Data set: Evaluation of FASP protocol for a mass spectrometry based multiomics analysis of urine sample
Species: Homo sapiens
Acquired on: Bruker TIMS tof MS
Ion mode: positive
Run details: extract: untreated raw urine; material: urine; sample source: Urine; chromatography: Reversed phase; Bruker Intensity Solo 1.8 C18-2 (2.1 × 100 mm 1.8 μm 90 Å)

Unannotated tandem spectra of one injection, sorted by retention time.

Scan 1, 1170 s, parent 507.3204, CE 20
Product m/z	norm. int.
40.961	0.08
46.065	0.21
110.935	0.03
130.136	0.03
172.113	0.10
195.122	0.13
212.904	0.03
242.820	0.03
243.116	0.18
269.018	0.03
307.710	0.03
345.302	0.03
372.664	0.03
378.317	0.03
381.180	0.07
434.106	0.03
451.990	0.11
460.470	0.03
475.751	0.03
499.876	0.03
507.321	1.00

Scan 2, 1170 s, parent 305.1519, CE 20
Product m/z	norm. int.
40.502	0.17
42.038	0.03
43.448	0.03
58.065	0.16
59.263	0.04
63.599	0.03
63.930	0.03
65.480	0.05
91.055	0.08
212.236	0.40
305.154	1.00

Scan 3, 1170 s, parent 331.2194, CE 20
Product m/z	norm. int.
118.077	0.74
131.879	0.17
176.921	0.17
182.993	0.17
194.041	0.17
218.760	0.17
219.113	0.17
223.016	0.17
231.797	0.17
239.228	0.17
271.849	0.17
302.204	0.17
331.218	1.00

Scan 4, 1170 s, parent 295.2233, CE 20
Product m/z	norm. int.
55.064	0.80
62.969	0.13
67.052	0.54
69.070	0.85
71.082	0.96
79.054	0.59
92.875	0.13
107.010	0.13
121.055	0.13
126.029	0.13
131.084	0.55
155.046	0.97
180.134	0.13
183.041	1.00
240.075	0.13
247.902	0.20
260.738	0.13
265.050	0.13
270.942	0.13

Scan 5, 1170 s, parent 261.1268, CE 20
Product m/z	norm. int.
46.014	0.02
49.032	0.02
85.029	0.13
128.146	0.02
147.812	0.02
153.860	0.02
202.230	0.02
212.844	0.02
228.841	0.02
232.048	0.02
256.950	0.02
261.129	1.00

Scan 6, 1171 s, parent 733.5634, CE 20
Product m/z	norm. int.
43.959	0.02
46.064	0.10
76.872	0.02
117.884	0.02
136.895	0.02
184.074	0.06
197.081	0.08
219.081	0.02
222.275	0.02
241.172	0.02
253.151	0.05
297.057	0.02
297.273	0.05
307.189	0.05
333.198	0.06
337.236	0.05
353.218	0.06
365.222	0.58
366.229	0.22
368.209	0.04
373.253	0.02
377.223	0.07
405.225	0.04
436.239	0.02
447.374	0.10
452.906	0.02
548.327	0.04
548.897	0.02
551.729	0.02
577.334	0.05
578.453	0.03
579.435	0.05
689.489	0.05
731.501	0.03
731.972	0.03
733.565	1.00

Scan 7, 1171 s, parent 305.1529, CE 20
Product m/z	norm. int.
47.080	0.04
49.101	0.04
55.502	0.04
58.064	0.40
60.157	0.04
77.701	0.04
86.531	0.04
86.922	0.04
88.401	0.04
90.578	0.04
91.053	0.40
91.064	0.21
93.933	0.04
98.595	0.04
161.084	0.15
219.176	0.09
305.153	1.00

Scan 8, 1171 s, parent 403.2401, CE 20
Product m/z	norm. int.
77.923	0.03
100.099	0.03
109.029	0.03
129.987	0.16
179.944	0.03
220.157	0.03
224.751	0.03
230.289	0.03
243.197	0.03
251.864	0.03
265.834	0.03
270.172	0.03
279.284	0.03
283.032	0.03
287.134	0.03
321.154	0.19
331.694	0.03
340.755	0.03
354.990	0.03
362.908	0.06
403.239	1.00

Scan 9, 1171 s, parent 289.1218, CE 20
Product m/z	norm. int.
53.909	0.08
54.013	0.08
187.119	0.41
193.996	0.42
197.122	0.08
227.197	0.32
242.017	0.08
254.939	0.08
262.808	0.08
272.235	0.36
283.249	0.08
289.120	1.00

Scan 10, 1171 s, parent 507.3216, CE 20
Product m/z	norm. int.
46.064	0.11
47.982	0.04
76.905	0.04
79.934	0.04
89.974	0.04
104.113	0.04
187.128	0.04
282.128	0.04
284.289	0.19
319.348	0.04
384.406	0.04
393.376	0.04
417.440	0.04
440.397	0.07
447.337	0.12
507.320	1.00

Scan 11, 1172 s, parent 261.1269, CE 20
Product m/z	norm. int.
94.051	0.05
130.962	0.05
177.792	0.05
185.102	0.17
203.063	0.05
234.198	0.05
239.812	0.05
261.128	1.00

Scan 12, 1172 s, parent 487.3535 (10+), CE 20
Product m/z	norm. int.
46.064	0.77
47.067	0.08
149.024	0.18
154.159	0.05
158.133	0.29
159.133	0.09
176.143	0.23
287.156	0.13
312.291	0.08
394.040	0.10
424.392	1.00
425.396	0.43
426.389	0.06
426.403	0.12
426.602	0.03
428.375	0.08
429.107	0.13
435.577	0.05
441.420	0.06
442.399	0.29
443.400	0.26
487.354	0.73
489.337	0.14
489.362	0.07
491.500	0.03
605.847	0.02
612.636	0.02
618.719	0.02
627.012	0.02
632.723	0.02
641.340	0.02
643.004	0.02
712.992	0.02
754.726	0.02
798.852	0.06
810.730	0.02

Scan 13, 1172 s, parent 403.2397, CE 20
Product m/z	norm. int.
154.832	0.03
165.201	0.03
168.180	0.03
172.022	0.03
174.205	0.03
201.982	0.03
227.118	0.03
253.931	0.03
277.098	0.14
285.927	0.03
333.007	0.03
360.311	0.18
362.909	0.04
403.239	1.00

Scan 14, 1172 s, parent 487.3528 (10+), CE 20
Product m/z	norm. int.
43.054	0.15
43.234	0.03
46.065	0.70
60.044	0.06
81.066	0.07
154.156	0.02
158.134	0.16
176.167	0.07
177.147	0.06
196.210	0.06
252.071	0.07
260.142	0.07
291.224	0.11
305.152	0.06
375.137	0.02
375.249	0.12
424.391	0.30
425.395	0.25
426.377	0.09
426.399	0.06
427.370	0.09
427.399	0.05
427.676	0.03
442.401	0.53
443.404	0.28
469.385	0.03
487.354	1.00
496.690	0.02
536.274	0.02
567.321	0.02
569.067	0.02
597.020	0.02
624.990	0.02
722.740	0.02
746.425	0.07
863.695	0.02

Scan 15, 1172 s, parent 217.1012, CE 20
Product m/z	norm. int.
40.975	0.38
56.049	1.00
74.944	0.38
158.955	0.38
184.783	0.38
187.070	0.38

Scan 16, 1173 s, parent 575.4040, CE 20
Product m/z	norm. int.
41.972	0.03
73.062	0.12
75.001	0.03
103.908	0.03
124.109	0.11
133.923	0.03
160.034	0.03
168.800	0.03
173.079	0.09
223.772	0.03
234.814	0.03
258.146	0.03
270.239	0.08
348.012	0.03
361.839	0.03
366.425	0.11
382.418	0.03
399.167	0.11
451.836	0.03
464.381	0.17
464.452	0.07
517.304	0.09
541.645	0.03
545.933	0.03
573.464	0.06
575.406	1.00

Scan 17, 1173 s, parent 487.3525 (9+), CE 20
Product m/z	norm. int.
46.065	0.41
53.038	0.09
57.070	0.11
93.033	0.10
100.113	0.08
138.124	0.10
154.158	0.07
158.135	0.09
159.137	0.07
177.143	0.11
178.140	0.10
186.117	0.09
196.199	0.06
317.866	0.02
424.389	0.43
425.395	0.21
426.389	0.04
442.401	0.42
442.443	0.08
443.323	0.05
443.407	0.11
444.400	0.10
472.325	0.04
487.354	1.00
489.326	0.07
489.393	0.07
489.433	0.06
490.321	0.07
521.075	0.02
707.684	0.02
725.862	0.02
752.000	0.02
776.829	0.02
819.057	0.02
852.498	0.02
901.543	0.02

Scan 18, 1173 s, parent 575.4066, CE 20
Product m/z	norm. int.
65.921	0.03
70.060	0.03
73.065	0.32
108.050	0.03
130.132	0.03
134.019	0.03
136.045	0.40
161.133	0.15
169.115	0.03
171.151	0.03
222.875	0.08
242.864	0.03
264.158	0.03
284.262	0.17
296.981	0.03
309.123	0.03
314.140	0.03
364.121	0.03
381.914	0.03
395.730	0.03
420.184	0.03
456.720	0.03
464.387	0.11
467.067	0.03
491.903	0.03
502.902	0.03
515.329	0.03
525.047	0.03
525.591	0.03
575.403	1.00

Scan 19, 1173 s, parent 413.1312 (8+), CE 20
Product m/z	norm. int.
43.056	0.26
44.014	0.26
45.031	0.15
46.065	0.31
51.854	0.03
69.380	0.03
71.541	0.03
91.051	0.17
117.470	0.03
118.973	0.15
121.064	0.09
130.157	0.23
142.936	1.00
144.939	0.16
176.152	0.14
205.042	0.12
268.019	0.20
272.154	0.09
301.210	0.11
396.365	0.07
409.251	0.03
415.035	0.15
512.158	0.03
512.414	0.03
728.982	0.03
808.583	0.03
831.329	0.03
881.719	0.03
963.225	0.03
997.356	0.03
1023.133	0.03
1028.257	0.03
1042.326	0.03
1073.519	0.03
1103.783	0.03
1120.346	0.03

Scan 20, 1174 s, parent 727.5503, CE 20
Product m/z	norm. int.
46.065	1.00
124.118	0.11
273.177	0.08
278.135	0.08
317.205	0.26
319.214	0.08
329.124	0.07
333.204	0.05
357.199	0.24
358.203	0.22
359.213	0.12
361.232	0.06
369.342	0.12
370.347	0.21
371.930	0.07
473.311	0.07
508.352	0.10
552.329	0.02
620.308	0.07
685.535	0.10
686.543	0.06
686.599	0.05
690.702	0.05
723.259	0.05
725.497	0.04
725.539	0.41
725.590	0.07
727.553	0.51

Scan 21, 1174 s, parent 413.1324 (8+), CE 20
Product m/z	norm. int.
46.068	0.17
59.989	0.25
72.079	0.29
91.053	0.21
95.695	0.24
142.937	1.00
172.007	0.20
253.192	0.13
258.039	0.26
321.256	0.20
369.259	0.14
415.042	0.26
415.076	0.18
428.082	0.05
466.506	0.05
476.190	0.05
498.282	0.05
510.161	0.05
523.719	0.05
537.622	0.05
586.022	0.05
647.544	0.05
651.835	0.05
660.765	0.05
669.049	0.05
691.984	0.05
724.047	0.05
742.158	0.05
764.264	0.05
790.341	0.05
805.868	0.05
847.622	0.05
912.250	0.05
981.732	0.05
1024.259	0.05
1129.524	0.05

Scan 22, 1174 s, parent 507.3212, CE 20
Product m/z	norm. int.
43.053	0.19
52.997	0.10
57.068	0.12
113.007	0.03
124.085	0.03
127.036	0.16
128.132	0.03
141.912	0.03
144.096	0.03
171.033	0.03
197.811	0.03
225.959	0.03
231.250	0.08
231.909	0.03
245.019	0.03
254.242	0.10
259.115	0.09
266.701	0.03
277.773	0.03
303.840	0.03
324.832	0.03
357.268	0.03
387.058	0.03
400.019	0.03
421.210	0.24
426.393	0.03
429.872	0.03
433.798	0.03
459.250	0.03
493.801	0.03
496.144	0.03
505.314	0.06
505.408	0.10
507.322	1.00

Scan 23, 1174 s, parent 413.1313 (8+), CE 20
Product m/z	norm. int.
45.032	0.47
62.409	0.30
71.083	0.55
107.047	0.32
128.143	0.60
142.937	1.00
159.115	0.40
183.099	0.18
193.120	0.30
204.409	0.08
205.082	0.22
395.299	0.27
415.004	0.08
415.040	0.46
415.181	0.10
415.295	0.49
441.268	0.07
452.007	0.07
464.628	0.07
465.750	0.07
510.338	0.07
541.865	0.07
727.353	0.07
780.896	0.07
789.956	0.07
809.441	0.07
813.991	0.07
914.373	0.07
919.146	0.07
922.112	0.07
938.450	0.07
954.153	0.07
983.782	0.07
1026.191	0.07
1055.561	0.07
1139.354	0.07

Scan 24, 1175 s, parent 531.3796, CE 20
Product m/z	norm. int.
49.068	0.01
58.903	0.01
66.051	0.01
95.069	0.01
105.091	0.01
120.056	0.04
122.892	0.01
141.875	0.01
151.810	0.01
216.076	0.01
233.256	0.01
238.043	0.01
250.163	0.01
298.690	0.01
301.139	0.05
335.651	0.01
349.177	0.03
356.442	0.01
409.658	0.01
445.080	0.05
449.700	0.01
449.974	0.01
463.080	0.05
464.387	0.08
465.390	0.01
488.673	0.01
496.487	0.01
510.367	0.01
531.379	1.00

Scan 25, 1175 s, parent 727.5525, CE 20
Product m/z	norm. int.
45.032	0.09
46.064	1.00
57.034	0.08
109.097	0.08
161.129	0.10
184.069	0.06
191.066	0.09
265.254	0.06
317.202	0.14
318.203	0.07
339.188	0.04
340.190	0.09
357.196	0.24
358.201	0.08
359.212	0.41
360.215	0.06
360.242	0.06
360.965	0.03
362.231	0.07
369.343	0.11
475.368	0.03
523.470	0.05
584.410	0.06
667.533	0.08
681.506	0.08
685.430	0.06
685.545	0.12
686.440	0.04
725.443	0.03
725.468	0.06
725.489	0.07
725.544	0.16
725.600	0.05
725.623	0.10
727.554	0.30

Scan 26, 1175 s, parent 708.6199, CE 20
Product m/z	norm. int.
46.064	1.00
105.067	0.06
123.113	0.06
125.129	0.06
135.113	0.07
143.117	0.05
147.115	0.05
149.129	0.18
175.145	0.04
189.159	0.05
229.190	0.03
295.223	0.11
341.202	0.05
342.205	0.05
369.343	0.15
370.348	0.13
372.358	0.08
427.347	0.05
439.195	0.02
481.272	0.05
495.258	0.06
496.266	0.05
560.411	0.03
627.123	0.03
663.427	0.05
663.558	0.06
664.568	0.03
706.567	0.15
708.614	0.12

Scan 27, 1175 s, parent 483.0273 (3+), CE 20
Product m/z	norm. int.
40.961	0.39
45.033	0.20
46.065	0.14
73.027	0.28
133.083	0.06
135.043	0.16
160.022	0.17
250.968	0.05
344.993	0.20
377.774	0.17
379.078	0.11
403.072	0.07
404.069	0.08
453.253	0.10
481.338	0.09
483.025	1.00
485.341	0.07
540.307	0.04
561.317	0.04
619.682	0.04
639.438	0.04
652.734	0.04
738.186	0.04
745.446	0.04
790.098	0.04
790.252	0.04
838.790	0.09
841.958	0.04
882.718	0.04
896.397	0.04
910.513	0.04
911.301	0.04
934.102	0.04
942.537	0.04
955.086	0.04
1072.716	0.04

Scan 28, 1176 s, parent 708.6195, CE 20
Product m/z	norm. int.
46.065	1.00
56.057	0.14
62.946	0.03
86.099	0.03
87.009	0.03
94.934	0.03
133.972	0.15
161.131	0.24
191.178	0.14
219.097	0.16
277.210	0.10
281.131	0.13
295.224	0.42
296.221	0.16
333.236	0.06
336.222	0.12
337.224	0.10
338.223	0.10
339.759	0.05
341.204	0.11
369.345	0.40
369.379	0.10
370.349	0.09
370.376	0.08
371.349	0.13
481.379	0.08
495.259	0.08
496.375	0.08
550.549	0.18
551.319	0.07
572.386	0.16
607.386	0.08
664.439	0.16
706.563	0.29
706.739	0.08
708.615	0.19

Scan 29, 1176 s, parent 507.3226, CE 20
Product m/z	norm. int.
53.928	0.04
55.899	0.04
68.931	0.04
86.877	0.04
106.955	0.04
168.853	0.04
185.177	0.04
192.782	0.04
210.781	0.04
244.118	0.16
293.005	0.14
324.302	0.04
337.236	0.19
350.103	0.04
358.695	0.04
366.290	0.04
378.849	0.04
378.922	0.04
380.163	0.04
381.792	0.04
414.310	0.12
420.348	0.11
421.206	0.05
431.706	0.04
505.298	0.07
505.324	0.08
507.325	1.00

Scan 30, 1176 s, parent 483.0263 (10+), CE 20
Product m/z	norm. int.
40.961	0.29
41.940	0.07
45.035	0.65
49.775	0.07
55.268	0.07
56.049	0.35
57.926	0.07
58.569	0.07
61.137	0.07
62.981	0.38
70.305	0.07
91.968	0.07
96.921	0.35
142.935	0.49
149.057	0.33
164.917	0.27
169.085	0.31
169.994	0.73
258.965	0.08
345.001	0.85
403.086	0.23
404.077	0.26
422.116	0.24
422.289	0.11
425.241	0.30
441.287	0.23
481.358	0.25
483.026	1.00
484.921	0.33
485.019	0.28
485.382	0.24
486.310	0.37
490.092	0.07
550.947	0.07
578.275	0.07
660.208	0.07
